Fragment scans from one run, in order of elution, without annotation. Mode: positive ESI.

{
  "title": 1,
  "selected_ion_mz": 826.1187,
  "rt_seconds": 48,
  "x": [146.0595, 159.0919, 188.0697, 189.0735, 205.0984, 540.0033, 622.0287, 623.0332, 624.0374],
  "intensity": [19, 20, 285, 39, 72, 15, 999, 120, 27]
}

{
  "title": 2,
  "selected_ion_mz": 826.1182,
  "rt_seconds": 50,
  "x": [146.0590, 159.0906, 188.0706, 189.0746, 205.0967, 206.0991, 540.0057, 622.0291, 623.0313, 624.0378],
  "intensity": [25, 13, 292, 45, 90, 16, 16, 999, 126, 18]
}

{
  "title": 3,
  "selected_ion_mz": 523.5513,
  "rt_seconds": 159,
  "x": [136.0606, 137.0572, 149.0692, 164.0579, 165.0597, 229.1188, 348.0708, 456.7280, 477.7302, 486.2435],
  "intensity": [999, 87, 84, 701, 133, 103, 193, 212, 75, 196]
}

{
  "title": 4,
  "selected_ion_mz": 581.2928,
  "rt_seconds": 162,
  "x": [102.0921, 118.0670, 302.1992, 417.1067, 441.3272, 501.3364, 502.3382, 503.3322, 551.2145, 581.2927],
  "intensity": [78, 49, 75, 50, 57, 999, 387, 105, 54, 412]
}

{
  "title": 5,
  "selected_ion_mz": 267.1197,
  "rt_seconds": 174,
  "x": [101.0193, 103.0542, 120.0816, 121.0829, 132.0877, 152.0607, 159.0984, 174.0851, 202.0867, 208.1196],
  "intensity": [90, 135, 999, 127, 55, 75, 96, 126, 255, 61]
}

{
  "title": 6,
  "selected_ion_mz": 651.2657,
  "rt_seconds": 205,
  "x": [116.0680, 124.0764, 140.0701, 261.1301, 303.1339, 321.1434, 322.1472, 370.2128, 456.1581, 649.2640],
  "intensity": [89, 111, 151, 82, 509, 999, 226, 88, 94, 89]
}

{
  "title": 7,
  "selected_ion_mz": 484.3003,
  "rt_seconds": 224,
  "x": [139.0493, 142.0799, 155.1128, 156.0764, 187.1452, 201.1236, 438.2986, 439.2923, 482.2871, 484.3005],
  "intensity": [97, 94, 98, 104, 93, 138, 187, 99, 196, 999]
}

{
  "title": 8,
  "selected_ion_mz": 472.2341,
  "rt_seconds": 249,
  "x": [147.1168, 171.1157, 182.0963, 183.1024, 184.1070, 189.1273, 203.1301, 213.0983, 293.1953, 353.1878],
  "intensity": [27, 45, 172, 999, 134, 45, 31, 27, 26, 30]
}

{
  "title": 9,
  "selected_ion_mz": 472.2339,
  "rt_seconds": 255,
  "x": [159.1157, 166.0760, 173.1309, 176.0667, 182.0971, 183.1029, 184.1048, 185.1329, 244.1271, 259.0874],
  "intensity": [17, 19, 18, 21, 132, 999, 145, 18, 17, 17]
}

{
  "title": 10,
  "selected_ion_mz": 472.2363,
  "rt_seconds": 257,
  "x": [133.1002, 159.1140, 181.0880, 182.0943, 183.1039, 184.1028, 201.1685, 259.1185, 346.1515, 470.3254],
  "intensity": [81, 75, 84, 166, 999, 118, 77, 66, 61, 102]
}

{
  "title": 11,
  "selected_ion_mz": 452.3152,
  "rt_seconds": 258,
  "x": [95.0573, 110.0702, 156.0760, 161.1310, 337.2489, 406.3045, 407.3096, 408.3195, 416.3181, 452.3110],
  "intensity": [51, 626, 385, 56, 49, 448, 111, 58, 62, 999]
}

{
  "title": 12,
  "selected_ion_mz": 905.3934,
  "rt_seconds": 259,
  "x": [136.0744, 173.1313, 182.0906, 215.1356, 260.1033, 269.0786, 764.1482, 880.1722, 903.3761, 905.3911],
  "intensity": [161, 115, 104, 106, 127, 111, 121, 107, 263, 999]
}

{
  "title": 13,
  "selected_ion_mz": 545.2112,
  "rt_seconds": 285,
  "x": [393.2091, 411.2191, 429.2309, 447.2455, 509.1848, 527.2026, 528.2047, 542.3159, 543.3223, 545.2136],
  "intensity": [466, 549, 514, 302, 316, 999, 384, 869, 404, 542]
}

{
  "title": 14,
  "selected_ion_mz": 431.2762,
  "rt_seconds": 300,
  "x": [86.0972, 121.0976, 133.0983, 159.1150, 177.1282, 187.1481, 355.2642, 413.2421, 414.2924, 431.2755],
  "intensity": [89, 87, 94, 111, 68, 82, 132, 92, 72, 999]
}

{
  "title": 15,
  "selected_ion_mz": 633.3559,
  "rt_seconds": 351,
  "x": [79.0574, 133.1044, 144.1050, 148.1010, 183.1250, 411.2556, 472.3452, 504.3064, 631.3649, 633.3578],
  "intensity": [63, 58, 102, 58, 115, 71, 75, 67, 59, 999]
}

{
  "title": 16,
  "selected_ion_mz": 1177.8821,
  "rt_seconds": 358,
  "x": [339.2676, 357.2782, 358.2817, 359.2852, 375.2887, 376.2931, 767.5794, 785.5900, 786.5940, 787.5964],
  "intensity": [57, 999, 244, 30, 158, 40, 25, 134, 62, 19]
}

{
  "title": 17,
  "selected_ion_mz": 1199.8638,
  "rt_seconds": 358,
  "x": [413.2661, 414.2692, 415.2812, 416.2844, 417.2886, 433.2920, 434.2948, 807.5731, 808.5752, 809.5807],
  "intensity": [135, 37, 999, 235, 34, 244, 64, 191, 96, 27]
}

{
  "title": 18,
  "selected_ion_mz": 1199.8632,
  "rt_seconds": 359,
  "x": [413.2657, 414.2692, 415.2813, 416.2848, 417.2869, 433.2915, 434.2950, 807.5748, 808.5777, 809.5784],
  "intensity": [440, 135, 999, 256, 42, 270, 83, 152, 78, 18]
}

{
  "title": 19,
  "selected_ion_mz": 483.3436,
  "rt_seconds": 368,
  "x": [129.9557, 149.0946, 161.1322, 184.0758, 197.1181, 201.1663, 211.1333, 267.1272, 481.3276, 483.3440],
  "intensity": [34, 39, 50, 149, 60, 60, 37, 36, 48, 999]
}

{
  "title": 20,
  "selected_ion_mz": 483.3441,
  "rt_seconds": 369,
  "x": [149.0966, 175.1489, 184.0711, 189.1588, 197.1197, 239.0759, 480.3134, 481.2868, 481.3494, 483.3442],
  "intensity": [92, 52, 68, 59, 133, 46, 48, 44, 49, 999]
}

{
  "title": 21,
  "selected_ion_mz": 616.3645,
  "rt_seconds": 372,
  "x": [140.0671, 153.0168, 182.8681, 208.1037, 253.0865, 329.0648, 367.1815, 531.3013, 570.3558, 616.3661],
  "intensity": [67, 81, 58, 68, 63, 119, 61, 68, 133, 999]
}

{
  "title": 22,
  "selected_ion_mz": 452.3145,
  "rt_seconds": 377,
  "x": [120.0847, 140.0663, 161.1294, 182.0887, 189.1261, 201.1575, 223.0559, 275.9760, 308.2946, 452.3137],
  "intensity": [91, 102, 94, 71, 78, 90, 89, 80, 124, 999]
}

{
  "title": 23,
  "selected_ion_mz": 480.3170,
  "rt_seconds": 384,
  "x": [121.0999, 157.1063, 207.0369, 225.2201, 242.2474, 313.2011, 326.3903, 457.7623, 477.2892, 480.3136],
  "intensity": [32, 23, 24, 33, 45, 23, 25, 23, 24, 999]
}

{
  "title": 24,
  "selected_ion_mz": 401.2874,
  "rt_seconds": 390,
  "x": [109.1017, 117.9886, 134.0239, 190.9913, 234.9921, 296.2953, 297.2964, 321.8328, 347.1004, 401.2861],
  "intensity": [17, 14, 14, 18, 14, 277, 76, 14, 15, 999]
}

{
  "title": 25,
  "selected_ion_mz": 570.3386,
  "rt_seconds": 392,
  "x": [122.0594, 140.0699, 158.0800, 176.0901, 202.0262, 220.0370, 221.0406, 276.0649, 516.3104, 517.3058],
  "intensity": [745, 353, 999, 510, 115, 667, 112, 464, 407, 125]
}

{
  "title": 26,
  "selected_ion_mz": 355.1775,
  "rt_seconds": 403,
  "x": [167.0355, 174.9880, 189.0099, 203.0182, 243.0888, 310.3063, 319.1938, 335.1652, 337.2058, 338.2104],
  "intensity": [114, 157, 129, 102, 194, 104, 294, 140, 999, 182]
}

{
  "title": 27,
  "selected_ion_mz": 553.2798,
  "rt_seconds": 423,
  "x": [400.1863, 409.2398, 453.2608, 465.2343, 509.2531, 525.2813, 526.3034, 535.2763, 551.3639, 553.2805],
  "intensity": [24, 35, 22, 23, 114, 67, 25, 42, 114, 999]
}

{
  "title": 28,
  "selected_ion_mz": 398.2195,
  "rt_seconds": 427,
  "x": [170.9948, 173.0116, 174.9908, 185.0102, 189.0040, 199.0238, 203.0229, 215.0538, 337.1792, 355.1951],
  "intensity": [457, 375, 588, 834, 976, 731, 533, 419, 460, 999]
}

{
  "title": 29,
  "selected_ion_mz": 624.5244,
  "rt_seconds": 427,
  "x": [323.2549, 393.9726, 413.9770, 415.9752, 455.9865, 475.9951, 477.9879, 540.0041, 558.0157, 622.0291],
  "intensity": [22, 30, 21, 19, 37, 35, 54, 139, 49, 999]
}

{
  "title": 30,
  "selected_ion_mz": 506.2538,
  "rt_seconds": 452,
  "x": [103.0522, 105.0694, 106.0725, 119.0503, 120.0522, 121.0629, 193.0866, 249.1137, 250.1132, 465.3338],
  "intensity": [47, 999, 69, 203, 33, 85, 41, 307, 37, 35]
}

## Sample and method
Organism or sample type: Mus musculus
MS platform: impact
Material: caecum tissue
Extract: methanol-water (1:1)
Health: healthy
Method: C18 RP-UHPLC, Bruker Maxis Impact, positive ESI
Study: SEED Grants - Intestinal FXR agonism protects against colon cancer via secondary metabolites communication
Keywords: SEED Grants, Mouse, GNPS, Metabolomics
Repository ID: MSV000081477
